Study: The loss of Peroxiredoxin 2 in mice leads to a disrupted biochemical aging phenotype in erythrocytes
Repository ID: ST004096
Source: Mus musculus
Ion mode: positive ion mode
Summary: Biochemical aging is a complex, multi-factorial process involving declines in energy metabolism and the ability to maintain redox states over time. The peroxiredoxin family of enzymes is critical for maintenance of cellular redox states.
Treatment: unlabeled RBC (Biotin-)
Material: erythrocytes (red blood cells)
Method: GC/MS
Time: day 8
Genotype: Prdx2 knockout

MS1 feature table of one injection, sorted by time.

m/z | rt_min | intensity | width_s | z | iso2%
102.2 | 5.32 | 6.9e4 | 2 | - | -
90.1 | 5.33 | 2.9e5 | 1 | - | -
89.2 | 5.33 | 2.1e5 | 1 | - | -
51.2 | 5.33 | 1.6e5 | 1 | - | -
76.0 | 5.33 | 1.6e5 | 2 | - | -
59.0 | 5.33 | 1.3e5 | 3 | - | -
103.1 | 5.33 | 1.2e5 | 2 | - | -
116.1 | 5.33 | 1.2e5 | 1 | - | -
57.1 | 5.33 | 1.1e5 | 2 | - | -
104.1 | 5.33 | 9.2e4 | 2 | - | -
84.2 | 5.33 | 8.9e4 | 3 | - | -
63.2 | 5.33 | 8.9e4 | 1 | - | -
189.2 | 5.33 | 8.7e4 | 3 | - | -
117.1 | 5.33 | 7.8e4 | 2 | - | -
56.1 | 5.33 | 7.2e4 | 2 | - | -
202.3 | 5.38 | 1.3e5 | 1 | - | -
120.1 | 5.38 | 1.0e5 | 2 | - | -
191.4 | 5.38 | 7.6e4 | 3 | - | -
72.1 | 5.38 | 2.4e5 | 3 | - | -
144.2 | 5.38 | 2.0e5 | 1 | - | -
206.1 | 5.38 | 7.5e4 | 3 | - | -
57.1 | 5.38 | 6.3e4 | 2 | - | -
240.9 | 5.40 | 2.4e5 | 1 | - | -
241.9 | 5.40 | 1.3e5 | 1 | - | -
241.3 | 5.40 | 2.4e5 | 2 | - | -
280.5 | 5.40 | 8.5e4 | 2 | - | -
146.3 | 5.42 | 2.5e5 | 1 | - | -
261.2 | 5.42 | 2.4e5 | 1 | 1 | 23
232.0 | 5.42 | 2.4e5 | 1 | 1 | -
208.1 | 5.42 | 1.8e5 | 1 | - | -
206.4 | 5.42 | 1.7e5 | 2 | - | -
337.1 | 5.42 | 1.7e5 | 1 | - | -
245.2 | 5.42 | 1.6e5 | 1 | - | -
189.0 | 5.42 | 1.6e5 | 1 | - | -
171.2 | 5.42 | 1.3e5 | 1 | - | -
252.1 | 5.42 | 1.3e5 | 1 | 1 | 15
276.2 | 5.42 | 9.1e4 | 1 | - | -
96.2 | 5.42 | 7.9e4 | 2 | - | -
204.1 | 5.42 | 7.6e4 | 1 | - | -
173.2 | 5.42 | 7.6e4 | 1 | - | -
69.3 | 5.42 | 7.5e4 | 1 | - | -
158.8 | 5.42 | 7.4e4 | 2 | - | -
204.6 | 5.42 | 6.6e4 | 2 | - | -
148.1 | 5.42 | 2.1e5 | 2 | - | -
133.1 | 5.42 | 1.9e5 | 1 | - | -
232.3 | 5.42 | 1.8e5 | 1 | 1 | -
149.1 | 5.42 | 1.8e5 | 1 | - | -
191.1 | 5.42 | 1.7e5 | 1 | - | -
205.1 | 5.42 | 1.6e5 | 1 | - | -
59.1 | 5.42 | 1.6e5 | 1 | - | -
100.1 | 5.42 | 1.5e5 | 1 | - | -
220.1 | 5.42 | 1.4e5 | 1 | - | -
247.3 | 5.42 | 1.4e5 | 2 | - | -
130.1 | 5.42 | 1.3e5 | 2 | - | -
224.2 | 5.42 | 1.3e5 | 1 | - | -
209.1 | 5.42 | 1.2e5 | 2 | - | -
131.0 | 5.42 | 1.2e5 | 1 | - | -
193.1 | 5.42 | 1.2e5 | 1 | - | -
155.1 | 5.42 | 1.2e5 | 1 | - | -
168.1 | 5.42 | 1.1e5 | 1 | - | -
159.2 | 5.42 | 1.1e5 | 1 | - | -
246.2 | 5.42 | 9.9e4 | 1 | - | -
338.3 | 5.42 | 9.5e4 | 1 | 1 | -
116.2 | 5.42 | 9.0e4 | 1 | - | -
226.5 | 5.42 | 7.4e4 | 1 | - | -
152.2 | 5.42 | 7.4e4 | 1 | - | -
145.2 | 5.43 | 7.2e4 | 5 | - | -
170.1 | 5.43 | 6.9e4 | 1 | - | -
190.6 | 5.43 | 1.0e5 | 2 | - | -
187.9 | 5.44 | 7.9e4 | 5 | - | -
125.2 | 5.45 | 1.6e5 | 2 | - | -
96.0 | 5.45 | 9.3e4 | 3 | - | -
98.5 | 5.45 | 8.1e4 | 1 | - | -
57.3 | 5.45 | 7.2e4 | 2 | - | -
267.1 | 5.45 | 6.7e4 | 1 | - | -
186.2 | 5.45 | 8.0e4 | 2 | - | -
54.1 | 5.45 | 8.3e4 | 2 | - | -
78.1 | 5.45 | 6.9e4 | 6 | - | -
97.2 | 5.45 | 6.3e4 | 2 | - | -
55.2 | 5.46 | 1.6e5 | 3 | - | -
96.4 | 5.46 | 8.2e4 | 3 | - | -
82.2 | 5.46 | 6.6e4 | 3 | - | -
98.2 | 5.46 | 1.9e5 | 2 | - | -
86.2 | 5.47 | 1.7e5 | 2 | - | -
112.2 | 5.47 | 9.4e4 | 3 | - | -
58.2 | 5.47 | 2.0e5 | 2 | - | -
206.7 | 5.47 | 1.9e5 | 2 | - | -
52.0 | 5.47 | 6.7e4 | 2 | - | -
189.0 | 5.48 | 7.4e4 | 2 | - | -
120.1 | 5.49 | 9.2e4 | 3 | - | -
211.2 | 5.49 | 8.5e4 | 1 | - | -
145.9 | 5.49 | 6.8e4 | 1 | - | -
120.3 | 5.51 | 8.1e4 | 2 | - | -
206.2 | 5.52 | 1.0e5 | 2 | - | -
102.1 | 5.53 | 1.2e5 | 1 | - | -
133.0 | 5.53 | 1.0e5 | 1 | 1 | -
101.7 | 5.54 | 6.6e4 | 2 | - | -
393.2 | 5.55 | 9.1e4 | 1 | - | -
392.1 | 5.55 | 1.3e5 | 1 | - | -
211.2 | 5.56 | 8.0e4 | 2 | 1 | 22
